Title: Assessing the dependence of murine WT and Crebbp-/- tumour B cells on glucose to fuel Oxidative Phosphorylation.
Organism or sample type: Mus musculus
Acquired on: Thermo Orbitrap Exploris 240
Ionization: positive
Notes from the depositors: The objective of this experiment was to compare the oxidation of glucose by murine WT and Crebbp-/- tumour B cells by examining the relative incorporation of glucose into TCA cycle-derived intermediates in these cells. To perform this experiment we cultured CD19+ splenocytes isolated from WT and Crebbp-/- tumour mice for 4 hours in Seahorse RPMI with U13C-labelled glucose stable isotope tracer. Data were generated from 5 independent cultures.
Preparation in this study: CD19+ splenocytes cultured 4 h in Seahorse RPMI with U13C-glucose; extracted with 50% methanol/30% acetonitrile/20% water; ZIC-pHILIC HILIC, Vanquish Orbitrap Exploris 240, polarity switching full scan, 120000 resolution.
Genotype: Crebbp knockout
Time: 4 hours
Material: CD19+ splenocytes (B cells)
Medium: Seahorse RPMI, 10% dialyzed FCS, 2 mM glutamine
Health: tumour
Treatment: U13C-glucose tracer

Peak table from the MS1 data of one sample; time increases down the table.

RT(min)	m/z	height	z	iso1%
15.12	709.785	1.0e5	-	-
15.12	519.838	9.6e4	-	-
15.12	834.288	8.3e4	-	-
15.12	209.942	8.0e4	-	-
15.12	870.704	7.4e4	-	-
15.14	842.804	1.2e6	1	18
15.14	727.821	1.2e6	1	19
15.14	685.830	1.1e6	-	-
15.14	811.804	1.1e6	1	19
15.14	314.903	9.6e5	-	-
15.14	442.901	8.0e5	1	7
15.14	853.795	7.8e5	1	23
15.14	862.813	7.8e5	1	14
15.14	720.776	7.3e5	-	-
15.14	747.831	5.4e5	-	-
15.14	106.972	5.1e5	-	-
15.14	789.822	4.8e5	-	-
15.14	864.786	4.6e5	1	15
15.14	665.821	4.5e5	-	-
15.14	170.950	4.1e5	-	-
15.14	590.857	3.5e5	-	-
15.14	70.317	2.8e5	-	-
15.14	621.857	2.8e5	-	-
15.14	697.323	2.0e5	2	42
15.14	553.814	2.0e5	-	-
15.14	603.821	1.9e5	-	-
15.14	759.823	1.7e5	-	-
15.14	88.979	1.6e5	-	-
15.14	122.058	1.4e5	-	-
15.14	832.315	1.4e5	-	-
15.14	771.785	1.3e5	-	-
15.14	85.221	1.1e5	-	-
15.14	602.349	9.8e4	-	-
15.14	271.188	8.8e4	-	-
15.14	98.311	8.7e4	-	-
15.14	374.858	8.6e4	-	-
15.14	750.305	7.9e4	-	-
15.14	402.016	7.1e4	-	-
15.14	197.115	6.0e4	-	-
15.15	769.812	1.1e6	1	13
15.15	592.805	9.4e5	1	10
15.15	658.775	8.8e5	-	-
15.15	782.776	7.3e5	-	-
15.15	780.803	6.7e5	-	-
15.15	128.957	6.5e5	-	-
15.15	749.803	4.4e5	-	-
15.15	612.839	4.4e5	1	19
15.15	663.848	4.2e5	1	22
15.15	623.829	3.6e5	-	-
15.15	844.776	3.5e5	-	-
15.15	843.305	3.0e5	2	70
15.15	718.803	2.9e5	-	-
15.15	770.314	2.9e5	2	48
15.15	686.332	2.5e5	-	-
15.15	79.648	2.4e5	-	-
15.15	698.768	2.3e5	-	-
15.15	826.740	2.3e5	-	-
15.15	72.759	2.2e5	-	-
15.15	812.305	2.1e5	2	93
15.15	790.323	2.0e5	-	-
15.15	675.340	1.8e5	-	-
15.15	528.856	1.7e5	-	-
15.15	256.059	1.7e5	-	-
15.15	885.297	1.6e5	2	172
15.15	687.802	1.5e5	-	-
15.15	554.815	1.5e5	-	-
15.15	644.340	1.4e5	-	-
15.15	664.350	1.4e5	2	65
15.15	656.803	1.4e5	-	-
15.15	613.340	1.4e5	2	60
15.15	813.776	1.3e5	-	-
15.15	442.875	1.2e5	-	-
15.15	82.090	1.1e5	-	-
15.15	477.846	9.3e4	-	-
15.15	874.305	9.2e4	-	-
15.15	625.802	8.7e4	-	-
15.15	740.785	8.6e4	-	-
15.15	708.314	8.5e4	-	-
15.15	77.644	8.3e4	-	-
15.15	209.973	6.9e4	-	-
15.15	169.980	5.3e4	-	-
15.17	358.919	1.2e6	1	8
15.17	398.885	6.9e5	-	-
15.17	705.839	6.0e5	-	-
15.17	895.786	3.5e5	-	-
15.17	728.323	3.1e5	2	69
15.17	854.296	2.9e5	-	-
15.17	791.794	2.9e5	-	-
15.17	717.332	2.4e5	-	-
15.17	634.820	2.4e5	-	-
15.17	742.758	2.2e5	-	-
15.17	166.975	2.2e5	-	-
15.17	539.847	2.1e5	-	-
15.17	464.857	2.1e5	-	-
15.17	729.794	2.0e5	-	-
15.17	550.838	1.9e5	-	-
15.17	855.767	1.7e5	-	-
15.17	317.916	1.7e5	-	-
15.17	739.314	1.5e5	-	-
15.17	75.201	1.4e5	-	-
15.17	781.305	1.4e5	-	-
15.17	594.834	1.3e5	-	-
15.17	226.993	1.3e5	-	-
15.17	792.296	1.2e5	-	-
15.17	645.811	1.1e5	-	-
15.17	292.921	1.1e5	-	-
15.17	866.759	1.1e5	-	-
15.17	251.944	1.0e5	-	-
15.17	423.881	9.7e4	-	-
15.17	579.866	9.7e4	-	-
15.17	517.865	9.6e4	-	-
15.17	192.159	9.3e4	-	-
15.17	91.422	8.3e4	-	-
15.17	79.725	8.2e4	-	-
15.17	70.755	7.0e4	-	-
15.17	140.972	6.3e4	-	-
15.17	499.829	5.3e4	-	-
15.18	212.936	1.0e6	-	-
15.18	674.839	1.0e6	1	18
15.18	760.794	9.1e5	1	13
15.18	643.839	8.6e5	-	-
15.18	234.924	6.1e5	-	-
15.18	873.804	4.9e5	-	-
15.18	581.838	3.8e5	-	-
15.18	831.813	3.7e5	-	-
15.18	764.739	3.4e5	-	-
15.18	759.323	3.4e5	-	-
15.18	801.315	3.3e5	2	139
15.18	168.950	3.0e5	-	-
15.18	354.896	2.9e5	-	-
15.18	559.857	2.7e5	-	-
15.18	802.785	2.1e5	-	-
15.18	102.974	1.7e5	-	-
15.18	234.905	1.4e5	-	-
15.18	250.949	1.2e5	-	-
15.18	865.287	1.1e5	2	61
15.18	292.876	1.1e5	-	-
15.18	667.793	1.1e5	-	-
15.18	866.733	1.1e5	-	-
15.18	186.957	1.0e5	-	-
15.18	800.837	9.5e4	-	-
15.18	234.868	9.3e4	-	-
15.18	316.921	9.3e4	-	-
15.18	86.537	8.8e4	-	-
15.18	654.848	8.6e4	-	-
15.18	655.332	8.4e4	-	-
15.18	876.278	8.0e4	-	-
15.18	332.869	7.5e4	-	-
15.18	210.943	5.6e4	-	-
15.18	95.219	5.5e4	-	-
15.20	194.118	9.0e5	-	-
15.20	169.949	5.6e5	-	-
15.20	804.758	4.5e5	-	-
15.20	420.867	3.8e5	-	-
15.20	833.786	3.2e5	-	-
15.20	488.869	2.7e5	-	-
15.20	886.799	1.2e5	-	-
15.20	541.820	8.8e4	-	-
15.20	633.349	8.1e4	-	-
15.20	824.767	7.6e4	-	-
15.21	234.911	6.7e5	-	-
15.21	340.872	1.9e5	-	-
15.21	706.341	1.3e5	-	-
15.21	168.953	1.1e5	-	-
15.21	206.943	8.5e4	-	-
15.21	274.847	7.2e4	-	-
15.21	316.189	6.6e4	-	-
15.23	128.951	9.0e5	-	-
15.23	168.942	2.7e5	-	-
15.23	203.085	1.5e5	-	-
15.23	740.817	1.4e5	-	-
15.23	497.856	1.4e5	-	-
15.23	750.806	5.7e4	-	-
15.25	128.957	5.4e5	-	-
15.25	128.958	2.8e5	-	-
15.25	886.767	1.7e5	-	-
15.25	286.928	9.7e4	-	-
15.25	583.276	5.9e4	-	-
15.26	250.178	7.1e4	-	-
15.28	168.952	7.2e4	-	-
15.32	212.088	8.2e4	-	-
15.34	194.118	1.1e6	-	-
15.35	766.808	8.4e4	-	-
15.35	746.799	6.0e4	-	-
15.37	861.781	9.4e4	-	-
15.37	724.817	7.7e4	-	-
15.37	777.799	7.6e4	-	-
15.37	808.799	7.6e4	-	-
15.37	850.791	7.5e4	-	-
15.37	892.782	6.6e4	-	-
15.37	830.781	6.0e4	-	-
15.38	819.790	8.3e4	-	-
15.38	502.813	8.3e4	-	-
15.38	858.777	7.8e4	-	-
15.38	735.808	7.2e4	-	-
15.38	788.790	6.1e4	-	-
15.40	648.822	1.6e5	-	-
15.40	732.804	1.6e5	-	-
15.40	586.821	1.5e5	-	-
15.40	670.804	1.4e5	-	-
